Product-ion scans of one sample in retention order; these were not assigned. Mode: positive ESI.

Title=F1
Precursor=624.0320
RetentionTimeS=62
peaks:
'624.0313','3'
'622.0284','100'
'558.0156','3'
'540.0057','11'
'477.9843','5'
'475.9909','4'
'457.9807','2'
'455.9859','3'
'416.9583','2'
'415.9734','3'
'413.9740','2'
'393.9682','7'
'371.9687','2'
'351.9572','3'
'333.9468','4'
'331.9518','3'
'291.9374','2'
'290.9269','2'
'289.9422','4'
'287.9457','2'
'269.9405','2'
'204.9760','2'
//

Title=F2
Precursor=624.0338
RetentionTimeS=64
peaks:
'624.0364','2'
'622.0296','100'
'559.0411','2'
'558.0153','4'
'541.0090','2'
'540.0049','12'
'478.9823','2'
'477.9901','6'
'475.9963','5'
'455.9841','5'
'415.9757','2'
'413.9767','4'
'395.9686','2'
'393.9680','6'
'373.9614','3'
'351.9583','2'
'331.9524','4'
'329.9626','2'
'311.9479','2'
'291.9410','2'
'289.9437','2'
'269.9352','2'
//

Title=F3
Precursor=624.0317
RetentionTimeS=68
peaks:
'624.0340','2'
'622.0280','100'
'558.0173','4'
'541.0076','2'
'540.0056','13'
'477.9895','5'
'475.9918','5'
'455.9859','4'
'415.9724','3'
'413.9764','4'
'411.9788','1'
'393.9675','6'
'373.9637','2'
'354.9411','2'
'353.9554','2'
'351.9571','3'
'349.9570','2'
'333.9465','2'
'331.9518','2'
'311.9496','1'
'290.9248','1'
'289.9431','3'
//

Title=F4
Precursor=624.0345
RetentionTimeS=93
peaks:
'624.0314','4'
'622.0286','100'
'558.0177','7'
'541.0086','2'
'540.0041','13'
'477.9870','9'
'475.9935','5'
'457.9848','3'
'455.9850','6'
'415.9754','4'
'413.9742','4'
'393.9712','7'
'353.9538','2'
'352.9422','2'
'351.9567','3'
'331.9550','5'
'311.9440','2'
'291.9389','2'
'289.9469','3'
'287.9471','3'
'269.9344','2'
'125.9932','3'
//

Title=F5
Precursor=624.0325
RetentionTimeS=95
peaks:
'624.0341','3'
'622.0292','100'
'558.0148','6'
'541.0146','2'
'540.0041','13'
'477.9884','6'
'475.9948','8'
'455.9863','6'
'415.9719','3'
'413.9745','3'
'411.9832','2'
'393.9704','5'
'391.9712','2'
'373.9611','3'
'351.9585','3'
'331.9528','3'
'329.9553','2'
'311.9419','2'
'291.9341','3'
'289.9424','3'
'245.9383','3'
'125.9917','2'
//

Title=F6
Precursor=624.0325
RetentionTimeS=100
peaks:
'624.0291','2'
'622.0288','100'
'558.0142','4'
'540.0053','13'
'477.9888','6'
'475.9933','4'
'455.9887','5'
'415.9714','3'
'413.9740','2'
'393.9717','6'
'373.9662','3'
'351.9604','2'
'349.9635','2'
'332.9421','2'
'331.9519','3'
'329.9563','2'
'291.9365','2'
'290.9250','2'
'289.9402','4'
'269.9382','2'
'248.9120','2'
'125.9938','2'
//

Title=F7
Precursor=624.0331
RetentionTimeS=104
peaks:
'624.0311','3'
'622.0290','100'
'558.0131','6'
'540.0006','17'
'477.9871','6'
'475.9951','9'
'455.9874','6'
'415.9704','3'
'413.9778','9'
'395.9650','2'
'393.9697','9'
'353.9547','3'
'351.9601','3'
'333.9539','2'
'331.9536','4'
'309.9507','2'
'289.9416','4'
'287.9457','3'
'269.9371','4'
'248.9767','3'
'167.9409','2'
'125.9913','2'
//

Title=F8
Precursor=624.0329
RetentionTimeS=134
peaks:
'624.0318','3'
'622.0289','100'
'558.0168','5'
'541.0056','2'
'540.0065','17'
'478.9895','3'
'477.9889','6'
'475.9906','8'
'455.9866','5'
'415.9698','3'
'413.9726','7'
'395.9729','2'
'393.9686','6'
'373.9607','3'
'331.9532','3'
'329.9544','2'
'311.9427','3'
'290.9263','2'
'289.9416','3'
'287.9479','2'
'269.9372','3'
'245.9351','2'
//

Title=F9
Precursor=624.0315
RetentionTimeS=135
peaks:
'624.0289','2'
'622.0288','100'
'558.0171','4'
'540.0053','14'
'477.9887','5'
'476.9932','2'
'475.9928','3'
'455.9859','4'
'415.9722','3'
'413.9744','3'
'394.9722','3'
'393.9681','5'
'353.9566','2'
'351.9566','3'
'349.9648','2'
'331.9537','3'
'311.9480','2'
'291.9368','2'
'290.9293','2'
'289.9429','2'
'287.9476','2'
'269.9333','2'
//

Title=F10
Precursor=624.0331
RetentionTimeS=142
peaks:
'624.0330','2'
'622.0279','100'
'558.0191','6'
'541.0065','2'
'540.0049','12'
'477.9868','6'
'475.9919','6'
'457.9838','2'
'455.9867','7'
'415.9716','4'
'413.9746','4'
'393.9700','5'
'391.9742','1'
'373.9635','2'
'351.9608','3'
'331.9525','4'
'329.9625','3'
'311.9474','2'
'290.9296','2'
'289.9438','2'
'247.9334','2'
'245.9367','2'
//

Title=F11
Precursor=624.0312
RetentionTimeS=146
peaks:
'624.0320','3'
'622.0284','100'
'558.0128','6'
'540.0068','13'
'477.9867','7'
'475.9916','5'
'457.9839','2'
'455.9876','5'
'415.9730','3'
'413.9738','4'
'393.9679','8'
'391.9759','2'
'331.9537','3'
'311.9471','2'
'290.9266','3'
'289.9441','2'
'269.9463','2'
'248.9818','2'
'247.9299','2'
'245.9361','2'
'186.9605','2'
'125.9918','2'
//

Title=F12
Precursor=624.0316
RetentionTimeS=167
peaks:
'624.0325','2'
'622.0297','100'
'558.0148','4'
'540.0054','12'
'478.9794','2'
'477.9909','4'
'475.9911','3'
'457.9774','4'
'455.9837','4'
'416.9545','2'
'415.9739','2'
'413.9776','5'
'411.9786','2'
'393.9699','7'
'391.9750','3'
'351.9589','3'
'331.9528','3'
'291.9377','2'
'289.9450','2'
'287.9462','3'
'269.9357','2'
'247.9338','3'
//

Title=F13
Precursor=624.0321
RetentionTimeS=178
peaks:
'624.0332','2'
'622.0283','100'
'558.0150','4'
'540.0058','12'
'477.9906','7'
'475.9952','7'
'457.9795','2'
'455.9853','3'
'415.9703','4'
'413.9776','4'
'393.9659','8'
'373.9682','3'
'351.9598','2'
'331.9542','7'
'311.9513','2'
'291.9407','3'
'290.9265','3'
'289.9419','4'
'274.9325','2'
'269.9372','2'
'212.9147','2'
'125.9915','2'
//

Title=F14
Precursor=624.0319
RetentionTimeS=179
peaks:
'624.0320','3'
'622.0290','100'
'558.0148','6'
'541.0071','2'
'540.0061','17'
'477.9880','9'
'475.9916','7'
'455.9853','6'
'415.9706','5'
'413.9772','3'
'394.9690','2'
'393.9687','9'
'373.9631','3'
'351.9542','2'
'333.9509','4'
'332.9519','2'
'331.9529','4'
'292.9221','2'
'290.9284','2'
'290.0088','2'
'287.9474','2'
'269.9353','2'
//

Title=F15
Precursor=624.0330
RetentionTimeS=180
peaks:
'624.0369','3'
'622.0286','100'
'559.0153','3'
'558.0148','6'
'540.0045','12'
'477.9880','6'
'475.9925','4'
'457.9865','2'
'455.9882','5'
'415.9706','3'
'413.9771','6'
'393.9711','6'
'373.9658','2'
'351.9618','3'
'350.9484','2'
'333.9433','2'
'331.9547','4'
'309.9505','3'
'287.9517','2'
'269.9391','2'
'204.9724','2'
'125.9900','2'
//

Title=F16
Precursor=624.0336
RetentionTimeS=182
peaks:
'624.0327','3'
'622.0284','100'
'558.0153','5'
'540.0044','12'
'478.9914','2'
'477.9884','6'
'475.9930','5'
'455.9886','5'
'416.9533','2'
'415.9691','4'
'413.9747','4'
'395.9576','3'
'394.9671','2'
'393.9703','6'
'373.9596','2'
'352.9464','3'
'351.9620','3'
'331.9542','2'
'289.9432','2'
'267.9393','2'
'245.9395','2'
'204.9738','2'
//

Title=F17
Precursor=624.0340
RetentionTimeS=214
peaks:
'624.0305','3'
'622.0286','100'
'559.0197','2'
'558.0178','4'
'541.0100','3'
'540.0042','13'
'478.9887','3'
'477.9899','7'
'475.9925','6'
'457.9822','3'
'455.9865','5'
'415.9722','5'
'413.9791','4'
'395.9730','2'
'393.9679','9'
'353.9489','2'
'351.9606','4'
'331.9532','4'
'289.9439','3'
'287.9446','5'
'269.9326','3'
'245.9345','3'
//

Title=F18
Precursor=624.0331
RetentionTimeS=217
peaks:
'624.0317','2'
'622.0284','100'
'602.0155','2'
'558.0157','4'
'541.0073','2'
'540.0046','11'
'477.9911','7'
'475.9937','5'
'455.9871','3'
'415.9751','3'
'413.9760','4'
'411.9795','2'
'393.9729','3'
'391.9694','2'
'351.9604','2'
'331.9539','5'
'291.9391','2'
'289.9426','2'
'287.9460','2'
'269.9362','2'
'168.0032','3'
'125.9901','2'
//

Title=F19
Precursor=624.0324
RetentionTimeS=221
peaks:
'624.0361','3'
'622.0284','100'
'558.0145','6'
'540.0044','12'
'495.9959','2'
'477.9903','9'
'475.9948','7'
'455.9820','5'
'415.9747','4'
'413.9752','8'
'393.9673','10'
'352.9451','2'
'351.9593','6'
'331.9531','4'
'311.9453','2'
'291.9388','3'
'290.9290','4'
'289.9411','4'
'274.9319','2'
'269.9368','7'
'267.9391','2'
'206.9683','2'
//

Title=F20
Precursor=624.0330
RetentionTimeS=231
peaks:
'624.0340','2'
'622.0289','100'
'558.0186','3'
'541.0096','2'
'540.0067','11'
'538.0179','2'
'477.9880','9'
'475.9955','7'
'455.9877','4'
'415.9738','4'
'413.9760','8'
'395.9683','2'
'393.9712','5'
'353.9539','2'
'351.9630','3'
'333.9479','2'
'331.9504','4'
'329.9620','2'
'287.9469','2'
'267.9400','2'
'247.9368','2'
'226.9794','2'
//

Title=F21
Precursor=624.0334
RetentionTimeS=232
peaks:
'624.0291','3'
'622.0292','100'
'621.9555','2'
'558.0167','7'
'541.0023','2'
'540.0052','13'
'477.9863','6'
'475.9941','2'
'455.9896','5'
'415.9747','2'
'413.9784','5'
'393.9723','4'
'373.9627','3'
'349.9648','2'
'329.9547','3'
'311.9512','2'
'309.9516','3'
'287.9434','2'
'269.9376','2'
'224.9803','2'
'204.9760','2'
'125.9939','2'
//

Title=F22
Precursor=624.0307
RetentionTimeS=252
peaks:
'624.0321','2'
'622.0290','100'
'559.0233','2'
'558.0138','6'
'541.0031','3'
'540.0048','13'
'477.9891','6'
'475.9927','2'
'457.9846','3'
'455.9885','3'
'415.9691','4'
'413.9776','3'
'411.9779','2'
'393.9704','4'
'371.9651','3'
'351.9567','3'
'331.9528','5'
'290.9309','2'
'287.9483','3'
'267.9395','2'
'245.9324','2'
'125.9910','3'
//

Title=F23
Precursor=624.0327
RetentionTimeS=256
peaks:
'624.0314','4'
'622.0280','100'
'558.0159','5'
'541.0099','3'
'540.0065','13'
'478.9874','3'
'477.9886','6'
'475.9892','10'
'455.9872','6'
'415.9720','4'
'413.9775','5'
'393.9706','5'
'391.9684','2'
'353.9514','2'
'351.9533','2'
'333.9446','3'
'331.9551','4'
'291.9435','2'
'290.9234','3'
'289.9447','4'
'264.9413','2'
'186.9676','3'
//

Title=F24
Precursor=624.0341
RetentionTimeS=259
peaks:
'624.0276','2'
'622.0302','100'
'558.0118','2'
'540.0037','13'
'478.9869','2'
'477.9860','5'
'475.9939','3'
'457.9766','2'
'455.9890','4'
'413.9750','2'
'395.9690','2'
'393.9653','6'
'373.9781','2'
'352.9448','2'
'351.9612','2'
'349.9642','2'
'331.9531','8'
'287.9455','2'
'269.9384','2'
'268.9886','2'
'254.9239','3'
'247.9369','2'
//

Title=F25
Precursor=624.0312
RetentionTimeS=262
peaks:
'624.0293','3'
'622.0292','100'
'558.0192','4'
'541.0118','2'
'540.0057','15'
'477.9870','5'
'476.9931','2'
'475.9926','4'
'455.9890','4'
'415.9719','2'
'413.9745','5'
'393.9692','4'
'351.9604','4'
'349.9638','3'
'333.9499','2'
'331.9572','4'
'311.9431','2'
'291.9386','3'
'289.9443','2'
'287.9494','3'
'245.9317','2'
'208.9682','2'
//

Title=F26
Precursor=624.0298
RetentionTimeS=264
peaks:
'624.0286','5'
'622.0280','100'
'558.0147','6'
'541.0032','3'
'540.0057','12'
'477.9907','7'
'475.9911','5'
'455.9900','4'
'415.9717','4'
'413.9752','3'
'393.9665','5'
'351.9588','3'
'333.9498','2'
'331.9533','5'
'329.9579','3'
'311.9500','3'
'309.9501','2'
'291.9399','2'
'290.9246','2'
'289.9395','4'
'287.9515','2'
'168.0029','3'
//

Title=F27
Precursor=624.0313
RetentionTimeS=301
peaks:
'624.0339','4'
'622.0284','100'
'558.0164','4'
'540.0046','12'
'477.9865','7'
'475.9958','5'
'455.9853','4'
'415.9704','3'
'413.9814','3'
'395.9642','3'
'393.9735','7'
'352.9503','2'
'351.9569','2'
'331.9525','3'
'311.9492','3'
'292.9224','2'
'290.9276','3'
'289.9433','3'
'287.9445','4'
'274.9280','2'
'204.9713','2'
'186.9599','2'
//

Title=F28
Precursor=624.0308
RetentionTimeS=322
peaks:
'624.0363','6'
'622.0282','100'
'558.0157','4'
'540.9993','3'
'540.0043','13'
'477.9845','10'
'475.9895','4'
'455.9891','6'
'435.9840','2'
'415.9667','3'
'413.9727','3'
'411.9832','3'
'393.9714','5'
'351.9596','3'
'349.9643','2'
'331.9536','7'
'329.9539','3'
'311.9435','3'
'289.9425','5'
'287.9456','2'
'208.9666','3'
'125.9919','2'
//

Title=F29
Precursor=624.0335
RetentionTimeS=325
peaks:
'624.0311','4'
'622.0296','100'
'558.0187','4'
'541.0142','3'
'540.0052','13'
'478.9823','3'
'477.9893','7'
'476.9946','3'
'475.9952','4'
'455.9878','6'
'415.9710','5'
'413.9768','6'
'411.9786','3'
'393.9713','5'
'351.9579','3'
'349.9643','4'
'333.9513','3'
'331.9534','5'
'329.9561','3'
'291.9374','3'
'289.9431','4'
'287.9489','3'
//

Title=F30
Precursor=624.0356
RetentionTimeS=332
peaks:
'624.0388','2'
'622.0294','100'
'558.0165','6'
'541.0092','2'
'540.0045','10'
'477.9856','6'
'475.9972','7'
'455.9858','4'
'415.9714','2'
'413.9736','4'
'395.9664','2'
'394.9548','2'
'393.9691','8'
'353.9559','2'
'351.9616','3'
'333.9483','2'
'331.9547','2'
'291.9400','2'
'290.9219','2'
'289.9431','2'
'267.9424','2'
'232.9226','2'
//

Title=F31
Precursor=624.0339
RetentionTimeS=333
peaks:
'624.0362','4'
'622.0283','100'
'558.0104','6'
'540.0076','14'
'478.9884','3'
'477.9917','6'
'475.9932','7'
'455.9879','3'
'413.9826','5'
'393.9695','11'
'391.9808','3'
'373.9649','3'
'331.9530','7'
'329.9550','4'
'309.9437','4'
'291.9402','3'
'290.9234','3'
'289.9428','4'
'287.9489','4'
'254.9293','3'
'212.9140','3'
'206.9681','2'
//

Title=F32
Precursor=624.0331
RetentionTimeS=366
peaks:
'624.0283','3'
'622.0283','100'
'558.0130','2'
'540.9980','3'
'540.0024','12'
'477.9860','6'
'475.9932','5'
'455.9878','4'
'415.9692','2'
'393.9678','8'
'351.9580','2'
'331.9508','3'
'329.9580','3'
'291.9398','2'
'290.9300','2'
'290.0007','2'
'289.9435','2'
'274.9389','2'
'269.9371','2'
'254.9266','2'
'184.9655','2'
'125.9922','2'
//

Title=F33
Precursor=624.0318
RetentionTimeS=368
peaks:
'624.0407','3'
'622.0280','100'
'558.0196','4'
'540.0085','12'
'477.9908','5'
'475.9933','5'
'457.9859','3'
'455.9829','3'
'416.9453','2'
'415.9727','4'
'413.9752','3'
'393.9686','5'
'373.9640','3'
'351.9609','3'
'333.9537','2'
'331.9548','4'
'311.9505','2'
'290.9270','2'
'274.9352','2'
'269.9359','3'
'265.9443','2'
'246.9208','2'
//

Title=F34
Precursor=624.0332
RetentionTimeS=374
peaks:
'624.0369','2'
'622.0271','100'
'558.0150','11'
'541.0028','3'
'540.0037','18'
'478.9940','2'
'477.9888','8'
'475.9946','5'
'457.9858','3'
'455.9857','4'
'415.9717','5'
'413.9749','5'
'395.9629','2'
'393.9687','8'
'373.9659','2'
'353.9565','3'
'352.9395','3'
'351.9580','7'
'331.9525','6'
'311.9433','4'
'287.9472','3'
'269.9345','3'
//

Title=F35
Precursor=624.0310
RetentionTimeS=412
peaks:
'624.0313','8'
'622.0293','100'
'558.0144','6'
'540.0054','12'
'494.0033','2'
'478.9793','2'
'477.9867','7'
'475.9954','5'
'457.9746','4'
'455.9871','2'
'415.9711','5'
'414.9499','2'
'413.9728','5'
'395.9642','4'
'393.9681','5'
'373.9597','4'
'353.9481','2'
'333.9460','3'
'331.9528','4'
'331.0107','2'
'289.9443','3'
'125.9934','3'
//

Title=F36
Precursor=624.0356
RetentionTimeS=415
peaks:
'624.0262','3'
'622.0286','100'
'558.0132','4'
'541.0066','3'
'540.0052','13'
'477.9916','7'
'475.9913','4'
'455.9837','6'
'416.9585','3'
'415.9696','4'
'413.9755','7'
'411.9774','3'
'393.9745','3'
'351.9645','4'
'349.9622','3'
'332.9414','3'
'331.9525','4'
'289.9401','5'
'287.9493','3'
'269.9387','4'
'229.9229','3'
'212.9127','3'
//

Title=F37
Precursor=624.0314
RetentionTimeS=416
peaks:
'624.0327','3'
'622.1707','5'
'622.0286','100'
'558.0136','3'
'541.0098','3'
'540.0045','13'
'477.9886','6'
'475.9910','5'
'457.9828','3'
'455.9889','4'
'416.9643','3'
'415.9715','3'
'413.9737','5'
'393.9683','6'
'351.9586','6'
'349.9689','3'
'331.9539','5'
'329.9550','3'
'311.9489','3'
'289.9410','3'
'287.9464','3'
'269.9399','3'
//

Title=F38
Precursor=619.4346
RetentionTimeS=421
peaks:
'558.0154','49'
'540.0067','100'
'519.9963','16'
'477.9866','62'
'475.9935','69'
'457.9775','24'
'455.9882','57'
'413.9760','31'
'395.9626','39'
'393.9716','28'
'391.9793','16'
'351.9578','24'
'333.9555','15'
'331.9581','46'
'292.9494','15'
'288.9312','20'
'287.9452','18'
'274.9337','20'
'269.9375','38'
'267.9344','25'
'245.9402','16'
'185.9510','17'
//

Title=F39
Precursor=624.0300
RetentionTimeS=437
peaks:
'624.0338','3'
'622.0295','100'
'558.0170','10'
'541.0046','3'
'540.0034','14'
'477.9877','8'
'475.9940','7'
'457.9737','4'
'456.0381','3'
'415.9737','4'
'413.9719','3'
'411.9826','3'
'395.9672','3'
'393.9737','6'
'373.9625','3'
'354.9361','3'
'353.9605','3'
'331.9519','3'
'290.9256','4'
'289.9468','6'
'269.9365','3'
'268.9308','3'
//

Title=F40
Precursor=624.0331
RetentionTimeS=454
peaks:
'624.0286','5'
'622.0293','100'
'558.0132','6'
'540.0040','11'
'477.9858','5'
'475.9946','6'
'457.9815','3'
'456.9922','3'
'455.9856','3'
'429.8431','2'
'415.9726','5'
'413.9801','5'
'393.9721','11'
'351.9572','4'
'349.9716','3'
'336.9482','3'
'331.9543','3'
'311.9478','2'
'264.9318','3'
'246.9167','3'
'169.0046','2'
'168.0044','3'
//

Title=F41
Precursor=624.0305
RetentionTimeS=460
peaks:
'624.0392','3'
'622.1182','4'
'622.0307','100'
'559.0138','2'
'558.0156','5'
'541.0121','4'
'540.0083','11'
'477.9881','6'
'475.9893','6'
'455.9877','10'
'415.9757','3'
'413.9751','5'
'411.9731','3'
'393.9738','6'
'371.9672','3'
'353.9559','3'
'351.9560','6'
'331.9564','5'
'291.9375','3'
'290.9255','3'
'289.9452','2'
'287.9446','3'
//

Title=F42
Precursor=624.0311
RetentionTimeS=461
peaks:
'624.0375','3'
'622.0305','100'
'558.0181','4'
'541.0037','2'
'540.0041','12'
'478.9940','2'
'477.9926','7'
'475.9914','4'
'455.9865','4'
'416.9568','3'
'415.9722','5'
'413.9758','4'
'411.9853','2'
'393.9719','3'
'350.9497','2'
'333.9579','2'
'331.9515','4'
'329.9576','2'
'286.9289','2'
'267.9400','3'
'247.9297','3'
'245.9390','3'
//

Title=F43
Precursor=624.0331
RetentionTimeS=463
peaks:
'624.0281','5'
'622.1074','4'
'622.0978','4'
'622.0281','100'
'558.0094','4'
'540.0035','13'
'478.9909','3'
'477.9871','10'
'475.9932','5'
'457.9734','3'
'455.9840','6'
'414.9596','2'
'413.9727','3'
'395.9672','2'
'393.9686','8'
'373.9627','3'
'371.9588','3'
'351.9613','5'
'331.9517','5'
'291.9474','2'
'274.9314','2'
'227.9626','3'
//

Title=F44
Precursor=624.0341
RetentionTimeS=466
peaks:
'624.0325','3'
'622.0297','100'
'558.0159','8'
'540.0030','13'
'477.9907','8'
'475.9973','5'
'456.9863','3'
'455.9868','7'
'415.9717','3'
'413.9771','4'
'393.9688','4'
'391.9690','2'
'353.9582','2'
'351.9570','3'
'349.9654','2'
'331.9583','2'
'329.9611','3'
'311.9519','3'
'289.9375','4'
'274.9307','2'
'269.9389','2'
'127.9884','3'
//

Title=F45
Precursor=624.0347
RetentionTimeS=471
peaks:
'622.1099','4'
'622.0283','100'
'559.0222','2'
'558.0173','6'
'541.0034','4'
'540.0024','12'
'494.0045','2'
'478.9764','2'
'477.9903','6'
'475.9921','5'
'455.9862','5'
'415.9697','3'
'413.9723','4'
'393.9654','6'
'351.9594','8'
'331.9547','3'
'329.9582','2'
'290.9248','2'
'289.9446','3'
'288.9253','4'
'274.9321','3'
'269.9398','4'
//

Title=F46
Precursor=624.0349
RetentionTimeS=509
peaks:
'622.0287','100'
'602.0284','5'
'558.0159','5'
'540.0060','10'
'477.9922','10'
'475.9967','5'
'455.9827','4'
'416.9536','2'
'413.9758','3'
'411.9872','4'
'395.9695','3'
'393.9716','5'
'353.9579','2'
'352.9418','2'
'351.9594','4'
'332.9451','4'
'331.9588','2'
'306.9395','2'
'291.9402','5'
'289.9442','4'
'274.9219','3'
'245.9345','3'
//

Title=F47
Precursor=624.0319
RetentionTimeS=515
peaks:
'622.0288','100'
'558.0190','5'
'540.0071','12'
'477.9903','7'
'475.9950','5'
'457.9780','4'
'455.9873','5'
'415.9676','3'
'413.9799','5'
'411.9821','3'
'393.9668','3'
'373.9670','3'
'371.9628','3'
'353.9539','3'
'331.9514','5'
'329.9570','3'
'289.9421','2'
'274.9322','2'
'269.9372','4'
'267.9452','3'
'245.9359','3'
'244.9286','3'
//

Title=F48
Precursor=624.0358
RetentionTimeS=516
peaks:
'624.0329','3'
'622.0295','100'
'559.0020','2'
'558.0176','6'
'540.0063','12'
'477.9905','6'
'475.9889','3'
'457.9770','2'
'455.9821','4'
'433.9850','3'
'415.9713','2'
'413.9751','5'
'393.9750','6'
'351.9631','3'
'349.9626','3'
'333.9444','3'
'331.9515','6'
'329.9612','4'
'311.9447','2'
'289.9415','5'
'269.9390','4'
'244.9245','3'
//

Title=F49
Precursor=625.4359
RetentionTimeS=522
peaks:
'623.0309','33'
'622.0286','100'
'541.0049','6'
'540.0079','7'
'475.9957','5'
'457.9836','6'
'413.9688','6'
'393.9700','7'
'287.9533','4'
'269.9363','6'
//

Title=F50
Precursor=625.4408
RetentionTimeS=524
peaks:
'623.0322','37'
'622.0271','100'
'558.0153','9'
'540.0114','13'
'478.9952','8'
'455.9820','14'
'415.9842','8'
'394.9789','6'
'393.9733','9'
'331.9560','7'
'291.9337','6'
'289.9385','10'
'269.9364','6'
//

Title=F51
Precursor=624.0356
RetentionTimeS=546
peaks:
'622.0278','100'
'558.0222','6'
'541.0078','4'
'540.0016','16'
'494.0033','4'
'478.9861','4'
'477.9887','7'
'475.9888','4'
'457.9895','5'
'455.9893','7'
'434.9801','4'
'414.9592','5'
'413.9770','8'
'395.9622','3'
'393.9686','12'
'353.9500','4'
'333.9445','3'
'311.9412','3'
'290.9318','3'
'287.9545','3'
'285.9511','4'
'232.9843','4'
//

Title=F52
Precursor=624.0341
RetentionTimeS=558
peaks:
'624.0344','5'
'622.0269','100'
'559.0209','3'
'558.0192','5'
'540.0082','14'
'477.9908','9'
'475.9926','4'
'457.9738','3'
'455.9790','6'
'416.9614','3'
'413.9720','6'
'393.9738','4'
'373.9656','3'
'333.9476','4'
'331.9526','5'
'329.9579','4'
'290.9302','3'
'289.9421','5'
'287.9554','3'
'269.9355','4'
'204.9732','2'
//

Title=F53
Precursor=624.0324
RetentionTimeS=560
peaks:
'622.1146','3'
'622.0300','100'
'558.0145','7'
'540.0043','13'
'477.9887','7'
'475.9938','5'
'455.9864','8'
'415.9717','4'
'413.9805','4'
'395.9713','4'
'393.9712','10'
'391.9713','4'
'374.0233','4'
'373.9558','3'
'351.9561','4'
'290.9295','3'
'274.9298','4'
'269.9381','4'
'267.9502','3'
'204.9750','3'
'185.9480','3'
'166.9614','3'
//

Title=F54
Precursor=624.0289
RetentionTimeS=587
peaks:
'622.0287','100'
'558.0134','7'
'540.0026','13'
'478.9988','4'
'477.9866','11'
'475.9930','5'
'457.9816','4'
'455.9858','7'
'415.9658','5'
'413.9828','3'
'393.9731','4'
'352.9434','4'
'351.9602','7'
'336.9404','3'
'332.9371','4'
'331.9499','4'
'311.9472','3'
'309.9554','4'
'291.9370','5'
'290.9201','4'
'254.0940','4'
'245.9374','4'
//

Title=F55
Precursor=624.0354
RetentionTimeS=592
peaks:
'624.0342','10'
'622.0285','100'
'558.0117','9'
'541.0109','3'
'540.0054','20'
'477.9836','7'
'475.9980','9'
'455.9863','5'
'413.9714','7'
'393.9701','10'
'352.9421','3'
'351.9611','3'
'331.9504','8'
'312.0042','4'
'290.9335','4'
'289.9427','5'
'270.9166','3'
'265.9381','3'
'247.9263','3'
'227.9189','3'
//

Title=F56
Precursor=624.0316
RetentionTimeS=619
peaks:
'622.0286','100'
'559.0092','4'
'558.0147','13'
'540.0035','10'
'477.9901','7'
'475.9988','4'
'457.9840','3'
'455.9833','7'
'415.9690','5'
'395.9590','3'
'393.9677','6'
'331.9478','3'
'289.9412','3'
//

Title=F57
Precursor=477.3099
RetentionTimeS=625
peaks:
'256.2650','100'
'122.0608','18'
//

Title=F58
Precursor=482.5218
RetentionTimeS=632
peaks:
'482.5251','9'
'480.5138','100'
'418.2464','5'
'284.2909','7'
'257.2678','6'
'256.2646','12'
'254.1019','11'
'228.2334','7'
'172.0987','7'
'158.1526','5'
//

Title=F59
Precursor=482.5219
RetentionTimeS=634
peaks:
'482.5218','10'
'480.5119','100'
'480.3171','8'
'441.3004','5'
'284.2934','5'
'257.2679','6'
'256.2616','16'
'254.0985','6'
'242.2789','3'
'228.2308','8'
'172.0965','8'
//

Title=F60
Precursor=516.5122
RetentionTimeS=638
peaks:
'478.3125','18'
'477.3100','100'
'337.1509','5'
'175.0149','18'
//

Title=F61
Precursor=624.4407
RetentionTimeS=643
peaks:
'624.4403','3'
'622.5463','1'
'622.4380','72'
'622.0277','21'
'621.5638','2'
'621.4332','100'
'558.0058','2'
'540.0124','2'
'497.2917','2'
'496.2944','4'
'495.2917','6'
'475.9970','2'
'455.9932','2'
'421.3277','2'
'413.9781','2'
'393.9637','2'
'349.2281','1'
'331.9565','1'
'329.9673','1'
'295.1866','2'
'287.9483','1'
'245.9384','1'
//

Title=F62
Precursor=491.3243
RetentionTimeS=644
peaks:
'491.3227','100'
'489.8137','28'
'471.7891','27'
'421.3247','38'
'312.8023','39'
'242.2805','29'
'226.9537','27'
'184.8905','31'
//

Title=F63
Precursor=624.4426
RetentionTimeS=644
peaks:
'624.4470','3'
'622.4367','69'
'622.0281','11'
'621.4344','100'
'621.3262','1'
'496.2882','1'
'495.2960','4'
//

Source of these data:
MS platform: maXis
Run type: blank
Study: Cyanobacteria Plate 32 33 34
